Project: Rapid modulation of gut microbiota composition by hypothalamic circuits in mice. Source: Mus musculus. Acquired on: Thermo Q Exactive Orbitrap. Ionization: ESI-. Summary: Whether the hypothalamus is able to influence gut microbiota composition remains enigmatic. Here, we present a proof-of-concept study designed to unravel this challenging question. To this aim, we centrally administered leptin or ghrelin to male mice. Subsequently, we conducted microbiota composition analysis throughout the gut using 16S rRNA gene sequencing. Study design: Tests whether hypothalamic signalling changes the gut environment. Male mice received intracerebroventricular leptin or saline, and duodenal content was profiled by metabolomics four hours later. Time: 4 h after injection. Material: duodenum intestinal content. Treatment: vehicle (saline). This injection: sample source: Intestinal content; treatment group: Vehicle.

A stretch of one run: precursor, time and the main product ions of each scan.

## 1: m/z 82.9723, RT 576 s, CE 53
1. '61.998' '29'
2. '64.157' '26'
3. '65.133' '26'
4. '66.959' '100'
5. '67.854' '30'

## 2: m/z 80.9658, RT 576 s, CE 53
1. '60.030' '1'
2. '63.962' '2'
3. '80.966' '100'

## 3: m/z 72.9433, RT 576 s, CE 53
1. '53.101' '90'
2. '56.474' '89'
3. '56.523' '92'
4. '60.092' '100'

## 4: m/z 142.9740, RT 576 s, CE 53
1. '56.060' '80'
2. '63.994' '82'
3. '123.103' '91'
4. '130.102' '89'
5. '131.076' '100'

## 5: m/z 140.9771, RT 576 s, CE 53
1. '54.988' '67'
2. '76.530' '87'
3. '89.230' '100'
4. '118.353' '81'
5. '129.839' '81'

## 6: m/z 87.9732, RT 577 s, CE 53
1. '51.776' '84'
2. '80.426' '100'

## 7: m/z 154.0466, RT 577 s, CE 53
1. '76.061' '11'
2. '79.958' '27'
3. '80.966' '100'
4. '91.989' '14'
5. '91.994' '14'

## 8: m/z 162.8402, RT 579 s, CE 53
1. '81.044' '1'
2. '91.988' '1'
3. '91.993' '1'
4. '122.970' '1'
5. '162.840' '100'

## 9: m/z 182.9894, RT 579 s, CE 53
1. '68.996' '100'
2. '112.987' '25'

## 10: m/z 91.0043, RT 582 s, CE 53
1. '55.185' '100'
2. '61.381' '98'

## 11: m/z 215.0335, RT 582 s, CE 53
1. '52.282' '62'
2. '64.372' '62'
3. '80.769' '59'
4. '90.573' '68'
5. '91.993' '100'
6. '112.177' '68'
7. '118.171' '64'
8. '136.275' '61'
9. '169.194' '71'
10. '215.034' '87'

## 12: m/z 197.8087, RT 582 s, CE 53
1. '160.843' '38'
2. '162.840' '100'
3. '197.809' '20'

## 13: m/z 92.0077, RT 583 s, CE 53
1. '50.753' '100'
2. '55.360' '88'
3. '57.043' '88'
4. '63.813' '95'
5. '90.363' '100'

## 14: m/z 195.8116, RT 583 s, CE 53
1. '91.992' '3'
2. '160.843' '100'
3. '195.812' '20'

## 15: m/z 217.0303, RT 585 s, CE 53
1. '73.041' '14'
2. '91.989' '7'
3. '130.089' '100'
4. '143.120' '30'
5. '159.123' '5'
6. '187.110' '63'

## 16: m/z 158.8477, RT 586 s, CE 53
1. '51.221' '10'
2. '62.726' '9'
3. '76.083' '10'
4. '91.991' '24'
5. '158.848' '100'

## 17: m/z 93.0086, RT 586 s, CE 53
1. '65.014' '100'
2. '71.733' '47'
3. '93.010' '88'

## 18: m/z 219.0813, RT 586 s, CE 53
1. '68.996' '100'
2. '91.990' '4'
3. '112.987' '24'
4. '141.106' '4'
5. '154.949' '3'
6. '182.990' '5'

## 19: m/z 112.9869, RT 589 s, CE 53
1. '68.996' '100'
2. '112.987' '3'

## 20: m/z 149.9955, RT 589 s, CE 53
1. '58.030' '14'
2. '63.962' '100'
3. '71.934' '10'
4. '91.991' '22'
5. '104.044' '9'
6. '123.959' '9'
7. '149.996' '15'

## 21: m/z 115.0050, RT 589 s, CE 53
1. '54.553' '29'
2. '55.271' '29'
3. '60.184' '39'
4. '71.014' '100'
5. '80.562' '33'
6. '91.992' '71'
7. '102.056' '35'

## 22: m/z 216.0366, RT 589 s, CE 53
1. '79.958' '54'
2. '91.990' '100'
3. '173.918' '58'
4. '174.029' '67'
5. '183.789' '51'

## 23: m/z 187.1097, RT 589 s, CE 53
1. '63.052' '44'
2. '84.919' '37'
3. '88.041' '84'
4. '91.990' '98'
5. '97.000' '47'
6. '143.121' '61'
7. '187.110' '100'

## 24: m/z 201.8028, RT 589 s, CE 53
1. '76.107' '91'
2. '82.000' '91'
3. '91.990' '100'
4. '164.839' '95'
5. '193.228' '94'

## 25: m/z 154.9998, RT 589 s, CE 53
1. '55.019' '100'
2. '57.191' '32'
3. '58.844' '29'
4. '80.183' '40'
5. '85.622' '31'
6. '112.622' '34'
7. '149.641' '32'
8. '155.000' '41'

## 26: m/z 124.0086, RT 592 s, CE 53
1. '79.958' '39'
2. '80.966' '100'
3. '124.009' '11'

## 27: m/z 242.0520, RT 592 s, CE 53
1. '61.988' '100'

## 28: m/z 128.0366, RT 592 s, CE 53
1. '54.567' '6'
2. '64.295' '6'
3. '91.989' '9'
4. '128.037' '100'

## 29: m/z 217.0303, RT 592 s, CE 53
1. '52.218' '50'
2. '61.186' '59'
3. '67.576' '62'
4. '78.371' '61'
5. '84.561' '58'
6. '91.989' '100'
7. '118.879' '60'
8. '130.800' '62'
9. '133.046' '62'

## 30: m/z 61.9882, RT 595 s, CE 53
1. '61.988' '100'

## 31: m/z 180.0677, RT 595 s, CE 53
1. '72.010' '42'
2. '91.992' '44'
3. '94.039' '35'
4. '100.911' '28'
5. '120.055' '100'
6. '124.961' '28'
7. '164.045' '84'

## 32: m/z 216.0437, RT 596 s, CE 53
1. '59.030' '28'
2. '79.958' '100'
3. '80.966' '37'
4. '83.060' '34'
5. '163.041' '47'

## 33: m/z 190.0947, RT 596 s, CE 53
1. '53.050' '14'
2. '68.102' '16'
3. '75.013' '21'
4. '99.056' '25'
5. '124.095' '17'
6. '127.079' '35'
7. '172.072' '41'
8. '190.094' '100'

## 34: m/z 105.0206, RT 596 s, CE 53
1. '59.014' '33'
2. '72.993' '43'
3. '75.009' '24'
4. '91.990' '9'
5. '105.021' '100'

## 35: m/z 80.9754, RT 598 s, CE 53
1. '63.259' '89'
2. '67.121' '84'
3. '79.026' '100'

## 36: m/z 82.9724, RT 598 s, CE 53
1. '56.026' '20'
2. '66.959' '100'

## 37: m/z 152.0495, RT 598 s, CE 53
1. '51.199' '65'
2. '53.382' '56'
3. '54.816' '59'
4. '56.151' '58'
5. '59.644' '65'
6. '62.527' '69'
7. '91.994' '100'
8. '149.993' '74'

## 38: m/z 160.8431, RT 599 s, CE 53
1. '60.082' '3'
2. '71.014' '3'
3. '91.991' '4'
4. '160.844' '100'

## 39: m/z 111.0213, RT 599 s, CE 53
1. '52.064' '8'
2. '58.314' '7'
3. '61.608' '8'
4. '86.570' '9'
5. '86.665' '8'
6. '86.729' '9'
7. '89.686' '9'
8. '91.992' '14'
9. '111.021' '100'

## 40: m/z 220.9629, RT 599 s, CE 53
1. '68.996' '100'
2. '91.992' '17'
3. '112.987' '27'
4. '137.823' '7'
5. '137.900' '7'
6. '177.207' '6'

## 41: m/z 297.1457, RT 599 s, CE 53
1. '68.996' '27'
2. '79.958' '53'
3. '91.991' '50'
4. '93.036' '20'
5. '96.961' '35'
6. '119.052' '49'
7. '163.042' '50'
8. '180.068' '100'
9. '217.211' '18'

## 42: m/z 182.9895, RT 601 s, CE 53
1. '68.996' '100'
2. '112.987' '25'

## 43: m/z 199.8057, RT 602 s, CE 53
1. '82.868' '8'
2. '82.920' '8'
3. '91.991' '14'
4. '162.840' '100'
5. '164.838' '99'
6. '199.806' '43'

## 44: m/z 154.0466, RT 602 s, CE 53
1. '51.525' '66'
2. '51.778' '79'
3. '54.734' '83'
4. '67.937' '78'
5. '69.328' '75'
6. '79.197' '73'
7. '91.989' '100'

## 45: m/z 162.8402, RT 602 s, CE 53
1. '79.066' '9'
2. '91.957' '9'
3. '91.992' '15'
4. '99.034' '9'
5. '119.150' '9'
6. '124.910' '12'
7. '158.060' '10'
8. '158.154' '11'
9. '162.840' '100'

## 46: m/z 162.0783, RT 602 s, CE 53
1. '53.961' '42'
2. '58.284' '44'
3. '71.117' '41'
4. '91.990' '100'

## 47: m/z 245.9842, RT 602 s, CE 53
1. '61.988' '100'
2. '80.885' '4'
3. '203.090' '5'
4. '231.908' '5'

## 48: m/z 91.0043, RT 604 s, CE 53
1. '52.506' '89'
2. '57.452' '75'
3. '61.920' '100'
4. '64.740' '74'
5. '66.231' '77'
6. '72.148' '76'
7. '72.207' '84'

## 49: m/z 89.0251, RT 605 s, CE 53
1. '57.007' '1'
2. '59.000' '1'
3. '71.014' '3'
4. '80.033' '1'
5. '87.009' '2'
6. '89.025' '100'

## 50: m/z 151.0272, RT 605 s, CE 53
1. '59.663' '22'
2. '65.390' '19'
3. '72.237' '24'
4. '74.407' '19'
5. '87.223' '21'
6. '91.991' '32'
7. '108.022' '54'
8. '115.220' '22'
9. '151.028' '100'

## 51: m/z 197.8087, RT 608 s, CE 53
1. '91.991' '3'
2. '160.843' '41'
3. '162.840' '100'
4. '197.809' '68'

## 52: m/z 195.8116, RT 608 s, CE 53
1. '91.990' '7'
2. '160.843' '100'
3. '195.812' '37'

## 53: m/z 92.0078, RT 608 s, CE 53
1. '63.065' '100'

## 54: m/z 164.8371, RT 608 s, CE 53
1. '64.979' '5'
2. '91.993' '6'
3. '151.055' '6'
4. '164.837' '100'

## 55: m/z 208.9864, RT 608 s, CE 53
1. '67.930' '44'
2. '84.962' '33'
3. '91.993' '100'
4. '195.109' '44'

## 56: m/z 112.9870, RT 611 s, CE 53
1. '68.996' '100'
2. '112.988' '3'

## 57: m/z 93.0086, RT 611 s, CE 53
1. '55.978' '51'
2. '65.015' '53'
3. '71.052' '46'
4. '93.010' '100'

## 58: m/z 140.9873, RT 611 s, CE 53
1. '66.677' '37'
2. '68.447' '40'
3. '70.887' '37'
4. '73.388' '35'
5. '91.990' '100'
6. '99.801' '44'
7. '116.263' '45'

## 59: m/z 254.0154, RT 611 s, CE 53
1. '61.988' '100'
2. '79.958' '11'
3. '91.993' '8'
4. '182.883' '7'
5. '192.920' '6'

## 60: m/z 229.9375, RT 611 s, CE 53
1. '68.996' '100'
2. '69.999' '25'
3. '91.991' '16'
4. '97.933' '33'
5. '112.987' '14'
6. '113.991' '14'
7. '197.940' '15'
8. '219.082' '14'

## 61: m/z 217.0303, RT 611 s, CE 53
1. '50.571' '89'
2. '62.329' '82'
3. '64.215' '69'
4. '69.314' '73'
5. '100.182' '82'
6. '110.257' '100'

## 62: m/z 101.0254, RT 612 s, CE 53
1. '75.080' '50'
2. '91.990' '100'
3. '101.025' '57'

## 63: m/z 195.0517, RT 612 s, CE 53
1. '54.062' '33'
2. '59.014' '100'
3. '131.909' '36'
4. '188.095' '37'

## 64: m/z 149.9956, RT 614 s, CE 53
1. '52.560' '39'
2. '59.843' '42'
3. '81.129' '43'
4. '84.412' '45'
5. '85.369' '50'
6. '86.816' '46'
7. '91.992' '61'
8. '105.768' '44'
9. '146.458' '60'
10. '149.996' '100'

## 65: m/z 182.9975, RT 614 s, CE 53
1. '68.996' '100'
2. '80.966' '6'
3. '101.026' '6'
4. '112.987' '28'

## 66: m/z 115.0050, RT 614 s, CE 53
1. '71.014' '100'
2. '86.721' '28'
3. '90.341' '29'
4. '91.992' '29'
5. '92.522' '26'

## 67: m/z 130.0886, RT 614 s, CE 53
1. '66.042' '11'
2. '88.041' '18'
3. '91.990' '23'
4. '97.878' '12'
5. '130.089' '100'

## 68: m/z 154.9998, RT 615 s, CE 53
1. '55.019' '100'
2. '65.006' '29'
3. '75.090' '28'
4. '91.993' '91'
5. '125.939' '30'
6. '147.881' '30'

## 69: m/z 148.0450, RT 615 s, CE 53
1. '50.024' '53'
2. '52.059' '50'
3. '54.494' '46'
4. '55.714' '51'
5. '70.799' '53'
6. '80.859' '67'
7. '86.720' '71'
8. '91.992' '100'
9. '105.567' '60'

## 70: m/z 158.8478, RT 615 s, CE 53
1. '58.982' '19'
2. '66.962' '20'
3. '91.990' '36'
4. '93.071' '21'
5. '143.972' '22'
6. '150.125' '25'
7. '158.848' '100'

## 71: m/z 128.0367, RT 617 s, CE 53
1. '52.065' '5'
2. '86.948' '5'
3. '91.990' '9'
4. '101.088' '5'
5. '128.037' '100'

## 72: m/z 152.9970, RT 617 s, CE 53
1. '78.959' '100'
2. '152.997' '18'

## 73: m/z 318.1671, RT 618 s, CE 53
1. '51.993' '40'
2. '53.059' '42'
3. '72.088' '56'
4. '74.025' '64'
5. '91.993' '86'
6. '139.140' '54'
7. '143.121' '85'
8. '169.102' '64'
9. '250.905' '59'
10. '318.166' '100'

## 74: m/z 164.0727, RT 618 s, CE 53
1. '55.042' '53'
2. '147.047' '100'

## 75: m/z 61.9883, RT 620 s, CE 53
1. '61.988' '100'

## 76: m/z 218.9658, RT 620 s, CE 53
1. '68.996' '100'
2. '76.971' '6'
3. '91.990' '9'
4. '112.987' '30'
5. '154.949' '14'
6. '172.958' '6'
7. '182.990' '6'
8. '192.867' '6'

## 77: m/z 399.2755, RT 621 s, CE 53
1. '91.992' '100'
2. '194.525' '54'
3. '354.678' '52'

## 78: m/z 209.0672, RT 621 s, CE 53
1. '55.645' '76'
2. '73.621' '85'
3. '82.013' '100'
4. '103.171' '84'
5. '110.569' '97'
6. '118.378' '94'
7. '133.366' '89'
8. '172.462' '84'
9. '189.133' '96'

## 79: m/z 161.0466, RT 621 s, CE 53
1. '52.347' '56'
2. '55.373' '62'
3. '55.858' '53'
4. '71.014' '100'
5. '77.437' '60'
6. '111.942' '76'
7. '143.271' '67'

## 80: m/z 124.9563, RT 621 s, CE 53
1. '53.680' '23'
2. '74.005' '28'
3. '75.743' '26'
4. '89.401' '32'
5. '91.992' '40'
6. '96.961' '100'
7. '100.394' '28'
8. '107.179' '28'

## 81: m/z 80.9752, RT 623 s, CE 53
1. '56.869' '89'
2. '64.711' '100'

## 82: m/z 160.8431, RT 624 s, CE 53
1. '68.011' '1'
2. '71.014' '2'
3. '84.997' '1'
4. '98.007' '2'
5. '102.054' '2'
6. '160.843' '100'

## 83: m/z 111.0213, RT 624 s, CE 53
1. '83.014' '6'
2. '91.991' '11'
3. '94.882' '10'
4. '111.021' '100'

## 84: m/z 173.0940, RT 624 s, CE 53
1. '71.014' '63'
2. '112.989' '67'
3. '116.073' '90'
4. '129.105' '73'
5. '143.000' '43'
6. '154.949' '65'
7. '173.095' '100'

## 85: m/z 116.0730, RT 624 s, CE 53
1. '51.142' '42'
2. '56.577' '50'
3. '65.823' '44'
4. '79.543' '49'
5. '91.993' '56'
6. '104.460' '53'
7. '116.073' '100'

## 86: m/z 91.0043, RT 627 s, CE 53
1. '80.516' '91'
2. '81.566' '100'
3. '81.694' '94'
4. '89.066' '100'

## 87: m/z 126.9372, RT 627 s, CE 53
1. '77.036' '15'
2. '82.947' '100'
3. '91.991' '22'

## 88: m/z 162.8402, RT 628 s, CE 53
1. '58.244' '70'
2. '68.494' '75'
3. '77.351' '84'
4. '85.153' '84'
5. '91.994' '98'
6. '93.208' '80'
7. '103.292' '100'
8. '113.530' '78'

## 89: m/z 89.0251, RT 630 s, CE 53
1. '71.014' '2'
2. '89.025' '100'

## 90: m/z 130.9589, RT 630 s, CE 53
1. '87.046' '100'
2. '91.988' '89'
3. '91.993' '93'
4. '94.013' '91'
5. '122.922' '92'

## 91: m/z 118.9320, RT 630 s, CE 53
1. '64.633' '46'
2. '70.636' '46'
3. '86.513' '46'
4. '91.992' '100'
5. '93.999' '44'
6. '102.248' '48'
7. '112.440' '46'

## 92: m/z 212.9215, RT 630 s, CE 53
1. '50.926' '45'
2. '71.955' '55'
3. '91.993' '100'
4. '128.962' '70'
5. '138.038' '53'
6. '158.188' '57'

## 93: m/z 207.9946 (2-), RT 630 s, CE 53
1. '69.035' '8'
2. '79.958' '100'
3. '83.014' '19'
4. '93.036' '5'
5. '109.031' '6'
6. '119.052' '39'
7. '137.026' '20'
8. '189.670' '6'
9. '199.008' '12'
10. '202.731' '4'

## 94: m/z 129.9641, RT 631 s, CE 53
1. '89.919' '24'
2. '91.991' '100'
3. '127.928' '30'

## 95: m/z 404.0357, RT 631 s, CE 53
1. '74.025' '14'
2. '76.953' '15'
3. '91.992' '20'
4. '124.133' '14'
5. '128.037' '29'
6. '165.993' '21'
7. '183.020' '27'
8. '197.034' '32'
9. '343.142' '18'
10. '404.037' '100'

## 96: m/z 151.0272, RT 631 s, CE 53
1. '50.960' '15'
2. '51.972' '14'
3. '108.022' '53'
4. '151.028' '100'

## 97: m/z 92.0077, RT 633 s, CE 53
1. '56.590' '100'
2. '64.809' '96'
3. '85.835' '91'

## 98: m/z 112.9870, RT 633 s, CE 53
1. '68.996' '100'
2. '91.992' '8'
3. '112.987' '5'

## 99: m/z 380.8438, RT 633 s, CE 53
1. '91.989' '44'
2. '91.994' '43'
3. '128.961' '100'
4. '284.047' '28'

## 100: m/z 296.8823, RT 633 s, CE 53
1. '51.121' '78'
2. '53.354' '100'
3. '55.891' '77'
4. '57.145' '94'
5. '61.480' '94'
6. '66.547' '96'
7. '144.113' '95'
8. '199.065' '100'

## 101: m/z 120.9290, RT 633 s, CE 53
1. '63.919' '19'
2. '65.984' '20'
3. '91.991' '100'

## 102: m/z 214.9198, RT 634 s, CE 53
1. '51.056' '57'
2. '53.152' '64'
3. '55.213' '60'
4. '56.146' '66'
5. '64.549' '70'
6. '91.994' '100'
7. '116.339' '82'
8. '120.879' '82'
9. '162.529' '95'

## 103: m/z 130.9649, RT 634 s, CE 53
1. '52.664' '81'
2. '54.452' '77'
3. '56.461' '77'
4. '77.383' '83'
5. '108.947' '84'
6. '119.998' '100'

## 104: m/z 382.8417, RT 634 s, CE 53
1. '91.989' '96'
2. '91.994' '100'
3. '111.152' '40'
4. '128.961' '51'

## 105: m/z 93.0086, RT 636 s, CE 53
1. '66.005' '73'
2. '79.887' '88'
3. '93.010' '100'

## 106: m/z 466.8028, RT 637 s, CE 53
1. '91.990' '100'
2. '108.928' '18'
3. '128.962' '35'
4. '419.959' '20'

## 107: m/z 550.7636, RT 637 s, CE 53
1. '50.962' '14'
2. '50.987' '15'
3. '55.957' '15'
4. '91.991' '100'
5. '128.961' '26'
6. '147.014' '16'
7. '456.199' '17'

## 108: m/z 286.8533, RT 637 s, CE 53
1. '63.612' '61'
2. '77.545' '72'
3. '86.734' '85'
4. '128.345' '86'
5. '155.626' '85'
6. '156.748' '83'
7. '165.357' '92'
8. '186.085' '88'
9. '207.412' '100'

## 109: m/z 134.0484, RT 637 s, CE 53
1. '63.317' '13'
2. '63.673' '13'
3. '64.465' '14'
4. '74.510' '13'
5. '83.689' '13'
6. '98.542' '15'
7. '107.038' '45'
8. '124.486' '15'
9. '131.410' '16'
10. '134.049' '100'

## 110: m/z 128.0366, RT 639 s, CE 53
1. '61.275' '11'
2. '61.750' '8'
3. '77.716' '9'
4. '79.171' '11'
5. '91.992' '15'
6. '100.822' '12'
7. '113.269' '9'
8. '128.037' '100'

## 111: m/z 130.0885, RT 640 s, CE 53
1. '68.348' '13'
2. '78.276' '12'
3. '87.368' '15'
4. '130.089' '100'

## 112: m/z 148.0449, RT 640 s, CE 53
1. '61.004' '83'
2. '84.963' '85'
3. '91.990' '100'
4. '120.905' '73'
5. '138.166' '73'

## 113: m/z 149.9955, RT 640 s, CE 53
1. '59.020' '39'
2. '83.111' '40'
3. '91.988' '41'
4. '91.993' '100'
5. '149.996' '78'

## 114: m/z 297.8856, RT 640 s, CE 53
1. '91.994' '100'
2. '163.076' '52'
3. '183.820' '49'
4. '195.890' '54'

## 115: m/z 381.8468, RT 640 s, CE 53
1. '58.477' '60'
2. '59.320' '53'
3. '60.276' '67'
4. '91.994' '100'
5. '98.255' '72'
6. '119.406' '70'
7. '147.343' '77'
8. '168.565' '74'
9. '270.329' '72'
10. '310.044' '72'

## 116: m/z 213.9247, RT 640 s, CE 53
1. '61.372' '27'
2. '67.259' '24'
3. '69.151' '28'
4. '76.561' '28'
5. '91.159' '32'
6. '91.988' '89'
7. '91.994' '100'
8. '130.340' '31'
9. '175.501' '30'
10. '179.583' '30'

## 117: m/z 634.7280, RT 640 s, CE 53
1. '51.993' '18'
2. '91.993' '100'
3. '160.189' '19'
4. '197.991' '23'
5. '294.218' '21'
6. '485.459' '22'
7. '630.189' '24'

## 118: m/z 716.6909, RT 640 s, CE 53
1. '63.972' '36'
2. '75.000' '37'
3. '91.991' '88'
4. '126.955' '46'
5. '128.961' '100'
6. '368.122' '44'
7. '488.110' '47'
8. '521.983' '47'
9. '644.101' '48'
10. '671.720' '45'
